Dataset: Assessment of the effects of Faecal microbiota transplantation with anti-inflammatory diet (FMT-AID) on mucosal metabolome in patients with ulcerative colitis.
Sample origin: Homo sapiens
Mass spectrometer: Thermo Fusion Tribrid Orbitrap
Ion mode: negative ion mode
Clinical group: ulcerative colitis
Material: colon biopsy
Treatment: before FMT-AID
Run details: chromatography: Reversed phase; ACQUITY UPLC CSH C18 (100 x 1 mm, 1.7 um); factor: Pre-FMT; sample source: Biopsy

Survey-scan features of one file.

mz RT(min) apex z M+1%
804.5768 10.30 1.6e5 1 47
297.1531 10.33 1.2e6 1 17
471.2422 10.33 5.0e5 - -
371.1898 10.33 1.9e5 - -
483.2424 10.33 1.0e5 - -
241.1810 10.33 8.7e4 - -
130.9440 10.36 1.9e6 - -
269.2124 10.36 1.4e5 1 17
295.2280 10.42 3.4e6 1 20
271.2280 10.42 7.5e5 1 17
291.1604 10.42 2.5e5 1 16
363.2154 10.42 1.6e5 - -
521.3484 10.42 1.6e5 1 32
337.1330 10.42 9.0e4 - -
250.1450 10.45 4.4e5 - -
307.2281 10.45 4.3e5 - -
346.1449 10.45 1.9e5 1 21
371.2439 10.48 1.7e5 1 19
293.2124 10.48 1.3e5 1 20
319.2280 10.51 3.8e6 1 21
100.9334 10.51 1.7e6 - -
276.1606 10.51 5.9e5 1 16
387.2153 10.51 1.7e5 1 23
355.2046 10.51 8.7e4 - -
343.2279 10.54 4.8e5 1 24
498.2626 10.54 3.9e5 1 25
311.2227 10.54 1.5e5 - -
243.1967 10.54 9.1e4 - -
474.2627 10.54 8.9e4 1 23
115.9205 10.57 1.7e6 - -
475.3429 10.57 1.6e5 1 32
130.9440 10.60 1.9e6 - -
305.1760 10.60 2.6e5 1 21
419.3015 10.60 2.5e5 1 23
450.2627 10.60 2.4e5 1 24
417.2859 10.60 1.7e5 1 24
355.3218 10.60 1.5e5 1 22
347.1716 10.63 7.9e5 1 11
297.2437 10.63 3.8e5 - -
341.2122 10.63 1.9e5 1 23
